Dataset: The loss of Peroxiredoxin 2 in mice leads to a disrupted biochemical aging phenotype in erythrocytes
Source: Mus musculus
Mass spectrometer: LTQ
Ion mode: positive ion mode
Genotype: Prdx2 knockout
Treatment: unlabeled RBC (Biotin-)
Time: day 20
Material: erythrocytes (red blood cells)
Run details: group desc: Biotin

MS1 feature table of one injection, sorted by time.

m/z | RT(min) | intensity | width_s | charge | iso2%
247.1 | 1.11 | 2.3e4 | 2 | - | -
267.3 | 1.11 | 1.2e4 | 4 | - | -
221.9 | 1.11 | 3.4e4 | 3 | - | -
212.2 | 1.11 | 2.5e4 | 3 | - | -
265.2 | 1.11 | 1.4e4 | 4 | - | -
411.5 | 1.11 | 1.2e4 | 2 | - | -
546.8 | 1.12 | 6.2e4 | 3 | 1 | 20
191.1 | 1.12 | 2.9e4 | 2 | - | -
578.8 | 1.12 | 1.7e4 | 3 | - | -
228.1 | 1.12 | 1.7e4 | 3 | - | -
253.2 | 1.12 | 1.6e4 | 3 | - | -
321.6 | 1.12 | 1.6e4 | 2 | - | -
212.9 | 1.13 | 7.7e4 | 2 | - | -
303.2 | 1.13 | 5.1e4 | 2 | - | -
301.1 | 1.13 | 3.9e4 | 2 | - | -
258.8 | 1.13 | 2.1e4 | 4 | - | -
287.0 | 1.13 | 2.0e4 | 2 | - | -
661.2 | 1.13 | 1.6e4 | 2 | - | -
402.7 | 1.13 | 1.4e4 | 3 | - | -
257.1 | 1.13 | 1.2e4 | 2 | - | -
784.9 | 1.13 | 1.1e4 | 3 | - | -
302.0 | 1.13 | 4.8e4 | 2 | - | -
340.1 | 1.13 | 4.1e4 | 2 | - | -
579.8 | 1.13 | 2.4e4 | 2 | - | -
258.1 | 1.13 | 1.2e4 | 2 | - | -
304.0 | 1.14 | 8.1e4 | 3 | - | -
287.9 | 1.14 | 1.2e4 | 5 | - | -
290.2 | 1.15 | 2.5e4 | 2 | - | -
527.0 | 1.15 | 1.6e4 | 1 | - | -
229.2 | 1.15 | 4.3e4 | 2 | - | -
700.9 | 1.15 | 1.1e4 | 3 | - | -
734.8 | 1.15 | 1.1e4 | 3 | - | -
113.3 | 1.16 | 4.4e4 | 2 | - | -
247.1 | 1.16 | 2.1e4 | 1 | - | -
701.3 | 1.16 | 1.7e4 | 3 | - | -
669.2 | 1.16 | 1.4e4 | 1 | - | -
230.3 | 1.16 | 1.4e4 | 2 | - | -
419.2 | 1.16 | 1.2e4 | 1 | - | -
251.1 | 1.17 | 5.6e4 | 2 | 1 | -
668.0 | 1.17 | 1.4e4 | 1 | - | -
655.9 | 1.17 | 5.8e4 | 1 | 1 | -
292.2 | 1.17 | 5.5e4 | 1 | 1 | -
392.9 | 1.17 | 1.4e4 | 3 | - | -
962.6 | 1.17 | 1.4e4 | 2 | - | -
350.1 | 1.17 | 1.4e4 | 2 | - | -
291.3 | 1.17 | 1.3e4 | 2 | - | -
346.1 | 1.17 | 1.1e4 | 4 | - | -
412.1 | 1.18 | 2.0e4 | 6 | - | -
526.9 | 1.18 | 1.6e4 | 12 | - | -
289.0 | 1.18 | 1.4e4 | 4 | - | -
273.1 | 1.18 | 1.1e4 | 7 | - | -
136.2 | 1.18 | 3.6e4 | 8 | - | -
330.0 | 1.18 | 2.1e4 | 4 | - | -
237.1 | 1.18 | 1.1e4 | 6 | - | -
391.1 | 1.19 | 1.2e4 | 3 | - | -
394.5 | 1.20 | 4.7e4 | 3 | - | -
223.9 | 1.20 | 2.5e4 | 10 | - | -
178.1 | 1.20 | 2.5e4 | 11 | - | -
179.1 | 1.20 | 1.9e4 | 12 | - | -
208.0 | 1.20 | 1.6e4 | 19 | - | -
236.0 | 1.20 | 1.6e4 | 4 | - | -
364.0 | 1.20 | 2.5e4 | 4 | - | -
214.1 | 1.20 | 2.1e4 | 6 | - | -
216.1 | 1.20 | 1.4e4 | 9 | - | -
428.1 | 1.21 | 2.8e4 | 6 | 1 | -
215.0 | 1.21 | 2.4e4 | 9 | - | -
209.2 | 1.21 | 2.1e4 | 9 | - | -
744.0 | 1.21 | 1.9e4 | 3 | 1 | 9
112.2 | 1.21 | 1.1e4 | 6 | - | -
349.0 | 1.23 | 9.0e4 | 3 | 1 | -
111.0 | 1.23 | 1.9e4 | 4 | - | -
404.1 | 1.25 | 2.6e4 | 1 | 1 | -
383.1 | 1.25 | 6.2e4 | 1 | 1 | 8
354.1 | 1.25 | 1.7e4 | 4 | 1 | -
247.1 | 1.26 | 2.2e4 | 4 | - | -
369.3 | 1.26 | 1.5e4 | 8 | - | -
218.1 | 1.26 | 1.5e4 | 10 | - | -
382.1 | 1.26 | 1.3e4 | 2 | - | -
234.0 | 1.27 | 4.0e4 | 11 | - | -
193.0 | 1.27 | 2.3e4 | 5 | - | -
212.1 | 1.27 | 1.5e4 | 11 | - | -
246.0 | 1.27 | 1.4e4 | 10 | - | -
231.1 | 1.27 | 1.4e4 | 11 | - | -
121.1 | 1.27 | 4.6e4 | 2 | - | -
344.1 | 1.27 | 4.3e4 | 2 | 1 | 15
172.1 | 1.27 | 1.9e4 | 11 | - | -
352.1 | 1.27 | 1.4e4 | 3 | - | -
160.1 | 1.28 | 2.1e4 | 3 | - | -
134.1 | 1.28 | 1.5e4 | 10 | - | -
176.1 | 1.28 | 1.3e4 | 6 | - | -
291.1 | 1.28 | 1.2e4 | 5 | - | -
366.1 | 1.29 | 1.4e4 | 2 | - | -
276.1 | 1.29 | 3.3e4 | 2 | 1 | -
129.1 | 1.30 | 9.0e4 | 3 | - | -
145.1 | 1.30 | 5.1e4 | 3 | - | -
235.0 | 1.30 | 2.9e4 | 2 | - | -
360.1 | 1.30 | 2.6e4 | 2 | - | -
237.9 | 1.30 | 1.1e4 | 3 | - | -
138.3 | 1.31 | 7.0e4 | 3 | - | -
470.1 | 1.31 | 6.8e4 | 2 | 1 | 12
